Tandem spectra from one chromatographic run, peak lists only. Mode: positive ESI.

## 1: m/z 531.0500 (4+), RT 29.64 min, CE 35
431.834,0.05
465.837,0.04
494.424,0.21
506.990,0.05
519.771,0.10
549.896,0.07
583.039,0.64
620.752,1.00
658.920,0.72
1915.516,0.11
1950.934,0.11
1957.900,0.13
1964.621,0.10
1973.960,0.04

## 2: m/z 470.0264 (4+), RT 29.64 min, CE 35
243.102,0.02
412.768,0.07
430.490,0.05
437.497,0.27
498.386,0.03
526.793,0.50
528.080,0.03
549.976,0.63
554.552,0.06
559.070,0.04
583.030,1.00
640.728,0.02

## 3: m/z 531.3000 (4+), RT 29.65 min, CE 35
262.033,0.05
465.834,0.07
494.498,0.18
519.638,0.07
522.419,0.04
549.959,0.09
583.103,0.61
620.826,1.00
658.709,0.57
659.514,0.25
1939.241,0.05
1970.985,0.06
1989.698,0.05
1998.246,0.09

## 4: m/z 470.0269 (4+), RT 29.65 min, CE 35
243.099,0.03
412.769,0.09
430.473,0.07
437.395,0.27
454.851,0.04
498.449,0.08
522.401,0.02
526.768,0.65
549.903,0.60
554.369,0.07
559.209,0.07
582.946,1.00
640.544,0.03
1876.533,0.04

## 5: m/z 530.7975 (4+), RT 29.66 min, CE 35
262.154,0.03
358.135,0.03
431.912,0.03
465.803,0.06
494.449,0.19
506.860,0.03
519.817,0.10
550.061,0.10
583.034,0.74
614.623,0.04
620.760,1.00
658.781,0.71
1947.436,0.03
1988.493,0.04

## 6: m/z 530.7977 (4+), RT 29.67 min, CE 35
431.877,0.04
494.344,0.17
519.420,0.04
550.006,0.07
582.970,0.51
583.652,0.04
620.699,1.00
658.781,0.63
1966.996,0.48
1969.032,0.05
1971.665,0.05
1975.904,0.09
1981.631,0.05
1997.573,0.04

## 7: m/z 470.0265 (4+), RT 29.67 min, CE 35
412.682,0.11
430.606,0.08
437.506,0.28
455.064,0.03
498.245,0.03
498.895,0.03
526.764,0.41
550.003,0.61
554.449,0.05
559.138,0.02
583.073,1.00

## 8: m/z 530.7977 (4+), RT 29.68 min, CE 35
245.086,0.03
262.167,0.04
437.400,0.04
494.277,0.14
494.926,0.14
519.584,0.05
549.931,0.13
582.986,0.42
583.593,0.15
620.885,1.00
659.000,0.61
668.797,0.03
1922.948,0.10
1941.787,0.11

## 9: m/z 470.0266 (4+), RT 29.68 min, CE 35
412.661,0.10
430.474,0.06
437.419,0.25
438.178,0.03
498.458,0.06
526.652,0.41
527.549,0.04
549.917,0.63
554.393,0.09
559.066,0.05
582.921,1.00
583.803,0.03

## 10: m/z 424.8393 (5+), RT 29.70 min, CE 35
373.381,0.24
380.447,0.67
403.311,0.29
412.531,1.00
414.441,0.41
437.446,0.54
465.716,0.72
494.320,0.79
506.959,0.27
550.360,0.47
583.099,0.74
1926.760,0.32
1947.501,0.29
1983.619,0.23

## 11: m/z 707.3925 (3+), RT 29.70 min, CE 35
583.110,0.25
620.796,0.67
647.216,0.38
652.936,0.14
658.806,1.00
695.726,0.24
696.365,0.31
873.892,0.57
874.769,0.12
930.443,0.88
931.256,0.19
934.327,0.13
1969.702,0.22
1983.361,0.15

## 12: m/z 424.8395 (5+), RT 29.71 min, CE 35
380.399,0.63
403.190,0.40
412.526,1.00
414.483,0.43
437.367,0.51
461.202,0.22
465.620,0.80
494.179,0.70
549.925,0.63
583.057,0.90
620.725,0.22
1938.082,0.32
1976.059,0.32
1981.058,0.75

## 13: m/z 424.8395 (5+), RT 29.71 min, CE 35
380.442,0.78
403.258,0.32
408.715,0.33
412.569,1.00
414.504,0.75
437.406,0.67
465.772,0.81
489.768,0.21
494.329,0.91
506.940,0.21
549.978,0.76
582.974,0.72
583.589,0.25
1927.576,0.36

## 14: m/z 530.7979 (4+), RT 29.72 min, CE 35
245.074,0.04
262.109,0.04
431.929,0.05
437.600,0.05
465.889,0.05
494.562,0.23
519.770,0.08
549.883,0.07
582.807,0.24
583.498,0.35
620.827,1.00
658.812,0.60
659.617,0.06
1935.670,0.06

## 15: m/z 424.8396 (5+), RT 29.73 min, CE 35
380.480,0.64
403.417,0.17
412.642,0.94
414.489,0.33
437.422,0.40
465.691,0.53
494.360,0.45
550.085,0.37
577.107,0.17
583.098,0.86
1937.465,0.88
1944.823,0.43
1991.458,0.16
1994.550,1.00

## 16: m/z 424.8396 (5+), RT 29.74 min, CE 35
380.388,0.84
406.288,0.20
412.570,0.74
414.529,0.26
437.473,0.44
461.333,0.22
465.628,0.50
469.837,0.20
489.762,0.19
494.248,0.50
506.989,0.25
549.868,0.96
577.153,0.22
582.925,1.00

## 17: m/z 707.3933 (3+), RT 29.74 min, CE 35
620.676,0.54
646.994,0.27
647.801,0.23
653.142,0.21
658.682,1.00
659.401,0.22
696.280,0.36
824.300,0.21
873.864,0.50
930.362,0.77
931.230,0.28
1965.392,0.31
1988.899,0.36
1994.853,0.30

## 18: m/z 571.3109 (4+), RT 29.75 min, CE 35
530.548,0.12
535.061,0.31
558.018,0.24
560.281,0.15
562.740,0.17
603.944,0.12
631.027,0.22
637.113,0.73
668.844,0.28
674.766,1.00
700.724,0.11
706.795,0.18
712.778,0.50
713.428,0.22

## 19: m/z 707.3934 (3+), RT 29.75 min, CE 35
583.011,0.24
620.697,0.66
647.216,0.51
658.707,1.00
692.656,0.12
696.182,0.44
824.415,0.13
828.479,0.12
873.798,0.56
930.339,0.77
1847.905,0.25
1931.690,0.21
1981.906,0.18
1991.779,0.18

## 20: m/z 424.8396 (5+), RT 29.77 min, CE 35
373.264,0.23
380.428,0.71
403.284,0.33
412.637,0.86
414.371,0.54
437.452,0.58
465.816,0.60
469.883,0.29
489.895,0.27
494.271,0.65
506.852,0.21
550.087,0.75
583.051,1.00
1974.391,0.22

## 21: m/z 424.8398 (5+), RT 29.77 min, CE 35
380.339,0.77
403.169,0.26
406.236,0.26
407.143,0.29
412.554,0.59
437.416,0.52
465.668,0.81
489.732,0.38
494.197,0.61
550.070,0.79
582.950,0.90
1839.467,0.25
1985.450,0.30
1997.532,1.00

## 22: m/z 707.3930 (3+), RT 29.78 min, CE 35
583.175,0.20
620.924,0.72
647.114,0.53
658.654,0.72
659.357,0.36
695.839,0.34
696.698,0.25
873.880,0.79
930.399,0.78
931.230,0.21
1940.228,0.17
1989.165,0.22
1995.323,0.18
1999.222,1.00

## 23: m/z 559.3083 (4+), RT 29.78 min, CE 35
431.794,0.08
526.604,0.15
546.483,0.05
549.950,0.10
551.079,0.10
583.067,0.45
620.807,0.50
658.760,0.37
695.741,0.07
701.820,1.00
1940.589,0.04
1963.449,0.07
1989.552,0.04
1990.288,0.05

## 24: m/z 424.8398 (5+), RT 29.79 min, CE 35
380.478,0.67
408.756,0.21
412.700,1.00
414.533,0.39
437.461,0.57
465.796,0.65
489.919,0.31
494.391,0.79
506.990,0.19
550.147,0.61
577.323,0.18
583.085,0.81
1981.511,0.21
1996.763,0.18

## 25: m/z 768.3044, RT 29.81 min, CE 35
482.000,0.03
581.325,0.03
599.235,0.02
617.149,0.04
684.250,0.12
696.407,0.08
714.245,0.58
750.187,1.00
756.297,0.03
757.369,0.03

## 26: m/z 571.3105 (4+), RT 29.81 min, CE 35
534.996,0.28
558.186,0.39
560.326,0.14
562.511,0.23
604.198,0.11
630.887,0.11
637.035,0.79
662.794,0.13
669.086,0.29
674.799,1.00
706.629,0.19
707.369,0.11
712.867,0.87
1962.083,0.21

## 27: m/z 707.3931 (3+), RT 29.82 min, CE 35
583.018,0.27
620.740,0.40
647.131,0.25
658.774,0.85
668.865,0.16
695.660,0.22
696.396,0.28
873.863,0.59
930.480,0.66
1860.622,0.21
1882.411,0.26
1916.546,0.22
1949.185,0.16
1989.751,1.00

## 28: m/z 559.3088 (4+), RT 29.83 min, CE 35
432.024,0.04
489.235,0.03
494.311,0.03
506.883,0.06
526.551,0.18
546.691,0.04
549.994,0.09
550.914,0.08
583.179,0.50
620.784,0.47
658.782,0.34
695.723,0.05
701.767,1.00
707.559,0.03

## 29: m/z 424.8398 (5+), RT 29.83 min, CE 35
380.503,0.80
403.327,0.22
408.610,0.25
412.643,1.00
414.433,0.43
437.506,0.51
465.775,0.61
470.057,0.18
489.879,0.28
494.347,0.63
550.014,0.54
583.185,0.77
1988.513,0.51
1997.211,0.18

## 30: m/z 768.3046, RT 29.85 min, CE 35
482.300,0.03
581.301,0.05
684.232,0.06
696.189,0.07
714.250,0.53
738.076,0.02
744.018,0.02
750.208,1.00
754.547,0.03

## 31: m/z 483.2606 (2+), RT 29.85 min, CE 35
156.021,0.12
255.190,0.06
286.201,0.05
356.170,0.06
460.287,0.08
474.376,0.32
610.359,0.11
680.391,0.09
711.392,0.20
712.585,0.06
766.453,0.09
782.518,0.12
810.470,1.00
811.625,0.42

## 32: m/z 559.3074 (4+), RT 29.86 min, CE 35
526.529,0.15
583.031,0.43
620.618,0.48
658.801,0.26
695.974,0.13
701.777,1.00
1928.960,0.11
1936.234,0.17
1953.458,0.11
1961.818,0.52
1967.147,0.13
1970.785,0.14
1982.396,0.21
1983.190,0.70

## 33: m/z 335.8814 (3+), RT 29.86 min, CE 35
228.639,0.20
261.839,0.12
292.413,0.09
321.407,0.07
369.587,0.05
371.278,0.22
415.502,0.06
429.272,0.11
438.009,1.00
447.045,0.22
484.455,0.06
522.404,0.33
523.506,0.09
539.420,0.08

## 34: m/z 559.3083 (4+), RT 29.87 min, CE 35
431.948,0.06
526.573,0.22
549.848,0.08
550.657,0.09
551.467,0.06
583.018,0.50
620.613,0.47
621.393,0.09
658.825,0.27
701.809,1.00
1932.531,0.05
1940.428,0.10
1987.898,0.06
1991.985,0.18

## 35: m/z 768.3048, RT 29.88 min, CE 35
518.280,0.02
581.175,0.07
606.291,0.03
617.230,0.04
684.289,0.07
688.000,0.02
696.280,0.11
713.852,0.12
714.466,0.58
735.412,0.03
736.088,0.02
748.228,0.03
749.760,0.18
750.362,1.00

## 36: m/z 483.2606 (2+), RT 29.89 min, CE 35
156.012,0.10
286.163,0.05
356.143,0.05
465.511,0.08
474.549,0.20
595.083,0.04
610.523,0.09
611.331,0.06
680.462,0.08
711.559,0.14
766.605,0.05
782.530,0.08
810.513,1.00
811.557,0.33

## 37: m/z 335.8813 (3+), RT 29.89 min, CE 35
228.801,0.15
261.704,0.05
292.490,0.04
327.926,0.06
369.414,0.09
371.400,0.14
429.520,0.12
438.078,1.00
439.041,0.04
447.035,0.20
484.263,0.04
522.442,0.24
523.378,0.04
539.390,0.17

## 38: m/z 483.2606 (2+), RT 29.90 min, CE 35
156.097,0.09
347.276,0.05
356.365,0.07
460.039,0.06
474.501,0.37
572.252,0.05
610.576,0.08
680.397,0.04
711.481,0.10
712.569,0.06
782.451,0.05
810.521,1.00
811.590,0.38
812.628,0.06

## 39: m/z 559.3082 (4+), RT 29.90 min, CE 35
431.636,0.04
526.636,0.18
550.044,0.13
550.982,0.12
582.767,0.15
583.418,0.26
620.702,0.57
621.667,0.07
658.549,0.27
659.202,0.16
696.160,0.09
701.328,0.13
701.971,1.00
1991.895,0.08

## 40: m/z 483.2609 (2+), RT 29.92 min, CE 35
155.949,0.10
356.289,0.06
460.579,0.06
474.260,0.18
474.958,0.11
595.038,0.17
610.355,0.11
680.463,0.08
711.508,0.18
712.573,0.06
766.585,0.12
782.595,0.12
810.517,1.00
811.572,0.44

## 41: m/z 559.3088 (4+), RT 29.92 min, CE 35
526.518,0.17
545.052,0.06
549.884,0.10
550.925,0.05
583.034,0.35
620.650,0.34
658.628,0.22
696.351,0.05
701.794,1.00
1847.837,0.05
1872.145,0.09
1950.172,0.06
1959.479,0.10
1987.258,0.09

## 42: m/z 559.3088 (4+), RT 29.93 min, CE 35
526.470,0.18
527.136,0.17
550.056,0.08
550.971,0.16
583.059,0.53
583.733,0.11
620.719,0.66
658.623,0.31
659.418,0.15
695.962,0.09
701.467,0.59
702.127,1.00
1990.046,0.11
1998.592,0.09

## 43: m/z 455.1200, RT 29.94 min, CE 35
293.089,1.00
335.122,0.05
383.960,0.07
417.472,0.05
418.158,0.05
418.996,0.05
421.340,0.05
427.244,0.18
428.187,0.07
436.074,0.05
437.006,0.10
442.877,0.05
445.306,0.07
446.180,0.10

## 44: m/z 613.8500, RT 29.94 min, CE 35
539.478,0.17
556.298,0.20
564.354,0.15
566.958,0.18
575.233,0.22
577.031,0.23
591.587,0.16
592.813,0.17
595.755,0.38
596.576,0.40
600.145,1.00
602.510,0.36
604.239,0.18
605.042,0.17

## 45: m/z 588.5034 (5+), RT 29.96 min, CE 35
567.409,0.02
578.831,0.06
656.857,0.07
680.558,0.09
684.985,1.00
686.224,0.04
739.959,0.03
875.240,0.08
1965.088,0.04
1968.297,0.02
1987.867,0.03
1996.166,0.07
1997.582,0.03
1998.343,0.04

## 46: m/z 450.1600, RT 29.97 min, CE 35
252.922,0.04
271.066,1.00
275.345,0.02
396.313,0.05
413.051,0.05
414.113,0.03
427.936,0.06
430.432,0.03
431.383,0.18
432.197,0.09
437.742,0.20
439.017,0.03
440.164,0.08
441.008,0.04

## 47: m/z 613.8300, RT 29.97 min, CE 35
544.135,0.56
576.165,0.90
584.993,1.00
586.851,0.77
592.423,0.72
593.177,0.82
595.551,0.84
597.104,0.74
599.823,0.60
600.597,0.70
601.350,0.58
603.675,0.64
604.670,0.82
606.022,0.60

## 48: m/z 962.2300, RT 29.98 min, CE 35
441.498,0.53
597.266,1.00
617.727,0.51
756.136,0.30
767.962,0.59
780.430,0.36
799.335,0.92
815.172,0.65
844.513,0.40
857.788,0.51
866.440,0.87
880.043,0.86
926.105,0.51
944.426,0.48

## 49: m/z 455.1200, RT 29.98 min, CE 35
185.215,0.03
293.099,1.00
294.216,0.10
330.688,0.04
335.150,0.04
395.075,0.03
407.018,0.05
427.465,0.11
428.262,0.08
437.322,0.07
442.142,0.03
442.965,0.16
445.526,0.11
446.523,0.04

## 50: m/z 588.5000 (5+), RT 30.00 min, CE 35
203.164,0.03
656.751,0.06
685.047,1.00
692.536,0.05
875.058,0.07
875.758,0.03
1904.624,0.08
1927.739,0.08
1952.659,0.04
1981.478,0.11
1991.240,0.03
1992.736,0.06
1993.856,0.15
1994.853,0.87

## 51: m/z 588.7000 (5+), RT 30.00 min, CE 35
635.590,0.04
656.664,0.06
680.505,0.11
685.002,1.00
686.126,0.05
692.344,0.04
734.615,0.03
875.248,0.10
1955.036,0.02
1957.702,0.03
1968.445,0.02

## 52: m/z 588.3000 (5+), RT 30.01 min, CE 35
543.994,0.02
656.578,0.09
680.498,0.10
684.834,1.00
686.024,0.03
692.290,0.04
875.228,0.14
1888.272,0.13
1939.584,0.02
1945.822,0.03
1962.670,0.10
1984.076,0.07
1987.807,0.51
1999.367,0.04

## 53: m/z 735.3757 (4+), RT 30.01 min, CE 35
684.990,0.15
698.879,0.09
875.012,0.20
912.773,1.00
913.405,0.36
1943.524,0.07
1944.865,0.16
1954.003,0.11
1959.606,0.17
1964.641,0.17
1966.993,0.11
1969.814,0.08
1975.595,0.08
1993.605,0.16

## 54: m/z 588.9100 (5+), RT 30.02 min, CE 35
203.127,0.03
635.539,0.04
656.762,0.06
680.564,0.09
685.130,1.00
686.801,0.03
692.689,0.03
734.686,0.04
874.958,0.03
875.888,0.05
1944.867,0.03
1980.649,0.02
1998.113,0.02

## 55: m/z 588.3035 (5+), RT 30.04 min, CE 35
635.748,0.04
656.398,0.04
657.022,0.05
680.350,0.06
680.970,0.03
685.034,1.00
692.582,0.03
734.073,0.04
875.020,0.04
875.658,0.03

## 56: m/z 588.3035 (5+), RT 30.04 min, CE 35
203.158,0.02
578.712,0.02
635.691,0.05
656.773,0.07
680.420,0.14
684.981,1.00
686.266,0.05
692.425,0.05
734.173,0.04
875.063,0.09
1940.839,0.04
1994.123,0.05

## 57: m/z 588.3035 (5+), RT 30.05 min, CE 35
203.151,0.02
579.335,0.02
635.431,0.02
656.606,0.09
680.411,0.10
684.880,1.00
685.826,0.07
692.188,0.04
733.899,0.02
855.516,0.02
875.091,0.09
1913.882,0.04
1970.484,0.06
1997.800,0.03

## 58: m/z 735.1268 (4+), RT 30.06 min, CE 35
685.008,0.12
698.885,0.08
845.582,0.05
875.296,0.19
876.054,0.03
903.582,0.03
912.424,0.09
913.101,1.00
946.507,0.07
1910.810,0.04
1943.483,0.04
1976.949,0.21
1980.865,0.11
1995.158,0.03

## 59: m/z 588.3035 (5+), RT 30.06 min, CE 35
635.659,0.04
656.712,0.08
680.442,0.10
685.069,1.00
686.516,0.05
692.433,0.03
734.120,0.05
875.237,0.07
1998.039,0.09

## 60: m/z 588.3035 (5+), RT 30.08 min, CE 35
631.352,0.04
635.695,0.06
656.742,0.07
680.359,0.15
684.978,1.00
685.829,0.04
734.260,0.03
875.116,0.10
1924.581,0.14
1938.391,0.10
1955.942,0.04
1973.406,0.04
1989.557,0.06
1999.837,0.05

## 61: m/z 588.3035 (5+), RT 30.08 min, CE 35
203.195,0.03
635.696,0.05
656.600,0.13
680.456,0.11
684.879,1.00
685.917,0.05
692.689,0.03
734.122,0.08
875.221,0.12
1887.084,0.03
1890.933,0.09
1979.073,0.03
1981.736,0.06
1995.760,0.02

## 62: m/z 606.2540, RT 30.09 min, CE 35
245.917,0.05
361.334,0.11
374.246,0.28
445.249,0.04
456.168,0.04
473.209,1.00
544.272,0.02
546.241,0.03
566.390,0.03
588.115,0.04
589.156,0.09
592.079,0.03
594.656,0.07
595.311,0.02

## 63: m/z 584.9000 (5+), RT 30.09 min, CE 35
563.744,0.05
575.554,0.04
652.225,0.09
675.915,0.06
680.481,1.00
681.652,0.03
869.001,0.04
869.659,0.05
1967.669,0.04
1975.951,0.06
1984.139,0.14
1985.482,0.34
1988.751,0.08
1997.643,0.03

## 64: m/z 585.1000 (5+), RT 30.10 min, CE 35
546.630,0.04
567.769,0.04
574.245,0.06
575.359,0.05
652.345,0.06
675.891,0.11
680.543,1.00
724.953,0.04
869.197,0.12
1871.629,0.06
1926.264,0.12
1957.616,0.25
1981.436,0.04
1989.888,0.04

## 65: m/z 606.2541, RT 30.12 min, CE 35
246.118,0.02
343.223,0.04
356.170,0.02
357.129,0.03
361.258,0.08
374.190,0.40
445.257,0.07
456.273,0.04
473.201,1.00
587.120,0.02
588.262,0.12
589.235,0.12
597.248,0.04

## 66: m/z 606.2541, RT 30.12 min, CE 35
245.931,0.05
343.352,0.05
357.345,0.04
361.267,0.08
374.175,0.41
375.168,0.10
445.319,0.04
456.297,0.03
457.070,0.03
473.175,1.00
474.302,0.27
588.343,0.07
589.202,0.09
590.230,0.03

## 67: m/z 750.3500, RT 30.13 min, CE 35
464.129,0.05
563.253,0.07
666.307,0.15
691.841,0.05
696.225,0.80
697.822,0.06
713.862,0.04
720.029,0.04
720.711,0.06
730.022,0.07
730.681,0.06
732.314,1.00
736.335,0.08
738.807,0.05

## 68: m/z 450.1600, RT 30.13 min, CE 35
271.056,1.00
386.273,0.05
398.939,0.09
415.237,0.04
418.325,0.11
427.084,0.07
428.344,0.05
429.289,0.07
431.448,0.14
432.271,0.42
437.204,0.04
438.478,0.09
440.418,0.09
441.376,0.09

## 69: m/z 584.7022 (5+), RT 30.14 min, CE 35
537.771,0.05
546.821,0.09
566.052,0.05
567.387,0.05
570.979,0.05
573.632,0.07
676.030,0.05
680.481,1.00
725.130,0.10
772.572,0.05
869.175,0.12
1959.348,0.19
1994.835,0.15
1997.373,0.05

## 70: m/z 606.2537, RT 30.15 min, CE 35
246.027,0.04
357.105,0.03
361.276,0.07
374.211,0.36
445.285,0.05
455.513,0.02
456.231,0.04
473.257,1.00
571.353,0.04
588.213,0.08
589.297,0.08
597.600,0.02

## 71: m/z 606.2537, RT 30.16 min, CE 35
246.115,0.05
343.196,0.03
361.195,0.08
374.167,0.36
375.303,0.06
445.159,0.04
456.188,0.05
473.201,1.00
474.208,0.22
571.284,0.03
588.297,0.06
589.226,0.09
590.215,0.03
597.884,0.02

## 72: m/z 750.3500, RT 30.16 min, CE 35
356.075,0.03
464.524,0.04
563.365,0.04
599.042,0.06
666.188,0.20
669.165,0.05
684.531,0.06
696.212,0.40
710.569,0.04
714.523,0.16
732.270,1.00
733.499,0.16
739.902,0.06
741.384,0.12

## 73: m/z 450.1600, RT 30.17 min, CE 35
271.119,1.00
346.937,0.05
354.382,0.05
361.376,0.05
395.880,0.05
401.493,0.05
414.891,0.06
422.793,0.12
424.109,0.08
428.037,0.22
432.318,0.47
438.684,0.07
440.466,0.06
441.321,0.12

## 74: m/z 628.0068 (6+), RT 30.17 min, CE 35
609.466,0.24
613.825,0.25
614.711,0.20
616.981,1.00
639.312,0.24
662.475,0.26
673.123,0.23
677.490,0.42
683.375,0.21
1926.948,0.18
1941.858,0.78
1972.928,0.19
1975.466,0.54
1993.431,0.22

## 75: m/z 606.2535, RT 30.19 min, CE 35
246.080,0.03
343.296,0.02
357.115,0.04
361.206,0.08
374.197,0.35
375.175,0.07
445.180,0.04
456.219,0.05
473.190,1.00
474.200,0.24
571.197,0.02
588.304,0.05
589.248,0.07

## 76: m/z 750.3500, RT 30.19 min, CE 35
583.532,0.05
617.370,0.04
666.496,0.11
678.591,0.05
696.462,0.54
700.503,0.06
714.248,0.04
722.277,0.04
732.313,1.00
734.141,0.07
737.291,0.18
738.952,0.16
739.815,0.08
741.583,0.06

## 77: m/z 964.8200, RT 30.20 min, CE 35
551.389,0.13
593.278,0.18
702.745,0.13
720.450,0.14
773.388,0.28
813.697,0.23
830.989,0.36
867.548,0.33
882.640,0.16
917.937,0.29
921.022,1.00
921.731,0.18
926.060,0.58
947.058,0.92

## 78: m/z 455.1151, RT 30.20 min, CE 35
293.040,1.00
293.997,0.02
335.228,0.08
338.017,0.02
415.350,0.05
425.992,0.06
429.252,0.04
437.176,0.04
441.963,0.03
443.536,0.07
444.355,0.03
447.044,0.06
448.533,0.10

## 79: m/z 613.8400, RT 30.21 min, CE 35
563.042,0.44
579.367,0.43
583.008,0.35
586.500,0.33
587.703,0.34
592.105,0.44
595.490,0.57
596.249,1.00
599.111,0.39
599.968,0.83
601.058,0.35
603.069,0.54
604.638,0.29
606.046,0.25

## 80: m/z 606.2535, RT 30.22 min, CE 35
344.021,0.05
358.181,0.04
361.214,0.07
362.295,0.06
374.277,0.22
375.268,0.30
376.278,0.17
446.285,0.05
457.192,0.07
473.242,0.24
474.194,1.00
475.240,0.48
589.244,0.07
590.276,0.16

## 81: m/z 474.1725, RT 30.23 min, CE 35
327.213,1.00
345.253,0.26
391.149,0.02
428.774,0.02
430.133,0.02
456.162,0.29
462.549,0.10
463.479,0.05
465.339,0.07

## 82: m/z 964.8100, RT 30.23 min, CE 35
322.280,0.51
349.404,0.67
554.476,0.70
586.284,0.49
622.831,0.26
790.303,0.77
811.881,0.15
827.648,0.18
828.798,0.10
892.870,1.00
899.898,0.15
910.590,0.37
946.336,0.31

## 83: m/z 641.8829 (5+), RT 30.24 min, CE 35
628.968,0.29
630.341,0.21
631.653,0.60
632.910,0.25
724.792,1.00
741.979,0.20
745.975,0.54
746.929,0.31
754.621,0.23
758.576,0.39
890.818,0.23
1960.547,0.29
1968.977,0.26
1979.857,0.26

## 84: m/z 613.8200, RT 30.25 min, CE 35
427.777,0.55
484.326,0.49
492.880,0.52
543.680,0.65
570.266,0.46
577.300,0.82
590.162,0.85
593.889,0.84
595.450,1.00
596.239,0.48
600.463,0.49
601.919,0.58
603.228,0.77
604.549,0.85

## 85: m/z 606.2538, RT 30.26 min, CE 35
344.250,0.04
361.284,0.05
362.284,0.04
374.181,0.13
375.249,0.22
376.224,0.12
456.063,0.05
457.218,0.07
473.160,0.32
474.217,1.00
475.336,0.41
583.385,0.04
589.329,0.06
590.308,0.11

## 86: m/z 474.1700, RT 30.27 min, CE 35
327.247,1.00
345.284,0.20
428.069,0.04
430.235,0.02
450.990,0.04
455.732,0.06
456.347,0.22
460.094,0.03
461.366,0.02
464.503,0.03

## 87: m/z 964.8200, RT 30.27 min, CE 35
745.652,1.00
802.468,0.32
828.813,0.34
831.054,0.46
835.206,0.20
845.388,0.26
856.603,0.87
891.403,1.00
910.686,0.74
921.553,0.47
946.259,0.73

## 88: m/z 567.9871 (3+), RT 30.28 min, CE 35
517.172,0.31
523.143,0.91
523.768,0.30
529.284,0.85
554.912,0.38
556.319,1.00
556.971,0.50
634.955,0.31
698.981,0.57
699.748,0.65
749.497,0.52
750.224,0.55
793.196,0.64
794.114,0.35

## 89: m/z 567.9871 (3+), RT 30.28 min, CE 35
514.072,0.32
522.811,0.40
523.434,0.62
529.353,0.72
550.552,0.27
553.290,0.29
555.039,0.28
556.382,0.88
557.710,0.29
634.666,0.32
699.159,1.00
749.715,0.51
784.156,0.29
793.228,0.72

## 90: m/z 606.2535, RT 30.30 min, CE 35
362.216,0.07
374.253,0.14
375.288,0.20
376.257,0.15
446.523,0.03
473.266,0.29
474.191,1.00
475.312,0.41
546.926,0.03
589.013,0.15
590.353,0.12
591.184,0.04
596.443,0.04
598.450,0.04

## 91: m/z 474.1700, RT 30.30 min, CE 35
327.180,1.00
345.090,0.27
428.183,0.04
430.332,0.03
456.100,0.36
463.292,0.05

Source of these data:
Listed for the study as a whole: food metagenome, blank sample
Instrument: LTQ-FT (Thermo Fisher Scientific)
Run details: food: Bread; organism: food metagenome
Study: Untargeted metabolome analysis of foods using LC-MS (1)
